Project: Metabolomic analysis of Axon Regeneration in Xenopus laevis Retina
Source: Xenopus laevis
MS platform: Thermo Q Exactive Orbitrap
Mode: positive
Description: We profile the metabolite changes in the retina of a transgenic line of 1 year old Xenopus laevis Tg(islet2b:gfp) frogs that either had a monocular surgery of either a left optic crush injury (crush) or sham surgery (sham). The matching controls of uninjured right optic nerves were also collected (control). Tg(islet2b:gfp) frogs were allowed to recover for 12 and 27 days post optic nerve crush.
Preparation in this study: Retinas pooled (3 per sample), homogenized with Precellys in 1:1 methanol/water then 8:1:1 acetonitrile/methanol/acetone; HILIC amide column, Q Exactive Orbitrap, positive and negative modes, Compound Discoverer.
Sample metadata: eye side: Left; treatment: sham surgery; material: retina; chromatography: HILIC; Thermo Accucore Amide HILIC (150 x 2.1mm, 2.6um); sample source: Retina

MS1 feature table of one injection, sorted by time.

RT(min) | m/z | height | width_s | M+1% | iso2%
3.08 | 226.158 | 3.9e5 | 4 | - | -
3.08 | 244.226 | 3.9e5 | 4 | - | -
3.08 | 312.289 | 3.9e5 | 4 | - | -
3.08 | 270.278 | 3.9e5 | 4 | 10 | 41
3.08 | 250.104 | 3.8e5 | 4 | - | -
3.08 | 654.396 | 3.8e5 | 4 | - | -
3.08 | 836.520 | 3.7e5 | 4 | 47 | -
3.08 | 832.582 | 3.6e5 | 5 | 54 | -
3.08 | 328.232 | 3.6e5 | 4 | - | -
3.08 | 368.424 | 3.6e5 | 4 | 30 | -
3.08 | 566.343 | 3.6e5 | 4 | 33 | -
3.08 | 222.185 | 3.6e5 | 4 | - | -
3.08 | 115.123 | 3.6e5 | 4 | - | -
3.08 | 374.340 | 3.6e5 | 3 | - | -
3.08 | 316.320 | 3.6e5 | 4 | - | -
3.08 | 206.190 | 3.5e5 | 3 | - | -
3.08 | 282.190 | 3.5e5 | 4 | - | -
3.08 | 71.082 | 3.3e5 | 4 | - | -
3.08 | 236.150 | 3.3e5 | 6 | - | -
3.08 | 213.138 | 3.3e5 | 4 | - | -
3.08 | 207.185 | 3.3e5 | 3 | - | -
3.08 | 752.513 | 3.2e5 | 4 | 34 | -
3.08 | 338.260 | 3.2e5 | 4 | - | -
3.08 | 312.361 | 3.2e5 | 4 | - | -
3.08 | 854.567 | 3.2e5 | 5 | - | -
3.08 | 193.169 | 3.2e5 | 4 | - | -
3.08 | 288.289 | 3.2e5 | 4 | - | -
3.08 | 522.318 | 3.1e5 | 4 | - | -
3.08 | 437.234 | 3.0e5 | 4 | - | -
3.08 | 118.123 | 3.0e5 | 3 | - | -
3.08 | 254.153 | 3.0e5 | 4 | - | -
3.08 | 444.331 | 2.9e5 | 4 | - | -
3.08 | 230.247 | 2.9e5 | 4 | - | -
3.08 | 195.122 | 2.9e5 | 5 | - | -
3.08 | 272.257 | 2.8e5 | 4 | - | -
3.08 | 213.195 | 2.8e5 | 4 | - | -
3.08 | 242.117 | 2.8e5 | 4 | - | -
3.08 | 164.143 | 2.7e5 | 4 | - | -
3.08 | 796.539 | 2.7e5 | 4 | 44 | -
3.08 | 197.201 | 2.6e5 | 4 | - | -
3.08 | 698.422 | 2.6e5 | 4 | 28 | -
3.08 | 210.135 | 2.6e5 | 4 | - | -
3.08 | 222.169 | 2.6e5 | 4 | - | -
3.08 | 158.154 | 2.6e5 | 4 | - | -
3.08 | 229.169 | 2.5e5 | 4 | - | -
3.08 | 268.211 | 2.5e5 | 4 | - | -
3.08 | 696.435 | 2.4e5 | 4 | - | -
3.08 | 69.045 | 2.4e5 | 4 | - | -
3.08 | 101.107 | 2.4e5 | 4 | - | -
3.08 | 337.145 | 2.3e5 | 4 | - | -
3.08 | 211.180 | 2.3e5 | 4 | - | -
3.08 | 652.409 | 2.2e5 | 4 | 51 | -
3.08 | 204.174 | 2.2e5 | 4 | - | -
3.08 | 197.164 | 2.2e5 | 4 | - | -
3.08 | 254.189 | 2.2e5 | 4 | - | -
3.08 | 208.117 | 2.2e5 | 4 | - | -
3.08 | 186.148 | 2.2e5 | 4 | - | -
3.08 | 378.197 | 2.1e5 | 4 | - | -
3.08 | 264.231 | 2.1e5 | 5 | - | -
3.08 | 159.027 | 2.1e5 | 7 | - | -
3.08 | 296.242 | 2.0e5 | 5 | - | -
3.08 | 257.164 | 2.0e5 | 4 | - | -
3.08 | 393.208 | 2.0e5 | 4 | - | -
3.08 | 193.133 | 2.0e5 | 4 | - | -
3.08 | 271.179 | 2.0e5 | 4 | - | -
3.08 | 251.185 | 1.9e5 | 4 | - | -
3.08 | 133.076 | 1.9e5 | 4 | - | -
3.08 | 223.180 | 1.9e5 | 4 | - | -
3.08 | 525.287 | 1.8e5 | 4 | - | -
3.08 | 195.098 | 1.8e5 | 4 | - | -
3.08 | 224.143 | 1.7e5 | 5 | - | -
3.08 | 87.698 | 1.7e5 | 6 | - | -
3.08 | 248.200 | 1.7e5 | 4 | - | -
3.08 | 336.273 | 1.7e5 | 7 | - | -
3.08 | 334.286 | 1.7e5 | 4 | - | -
3.08 | 310.221 | 1.7e5 | 4 | - | -
3.08 | 210.127 | 1.7e5 | 4 | - | -
3.08 | 378.241 | 1.6e5 | 4 | - | -
3.08 | 225.195 | 1.6e5 | 4 | - | -
3.08 | 229.133 | 1.6e5 | 10 | - | -
3.08 | 537.338 | 1.6e5 | 4 | - | -
3.08 | 852.550 | 1.6e5 | 8 | 56 | -
3.08 | 239.148 | 1.5e5 | 4 | - | -
3.08 | 481.260 | 1.5e5 | 4 | - | -
3.08 | 362.304 | 1.5e5 | 4 | - | -
3.08 | 234.185 | 1.5e5 | 4 | - | -
3.08 | 240.174 | 1.5e5 | 4 | - | -
3.08 | 245.164 | 1.5e5 | 4 | - | -
3.08 | 215.154 | 1.5e5 | 4 | - | -
3.08 | 200.237 | 1.5e5 | 4 | - | -
3.08 | 236.200 | 1.4e5 | 4 | - | -
3.08 | 742.448 | 1.4e5 | 4 | - | -
3.08 | 378.302 | 1.4e5 | 4 | - | -
3.08 | 190.086 | 1.4e5 | 5 | - | -
3.08 | 90.092 | 1.4e5 | 7 | - | -
3.08 | 220.169 | 1.4e5 | 4 | - | -
3.08 | 376.356 | 1.4e5 | 5 | - | -
3.08 | 314.341 | 1.4e5 | 4 | - | -
3.08 | 786.474 | 1.4e5 | 3 | - | -
3.08 | 201.138 | 1.4e5 | 4 | - | -
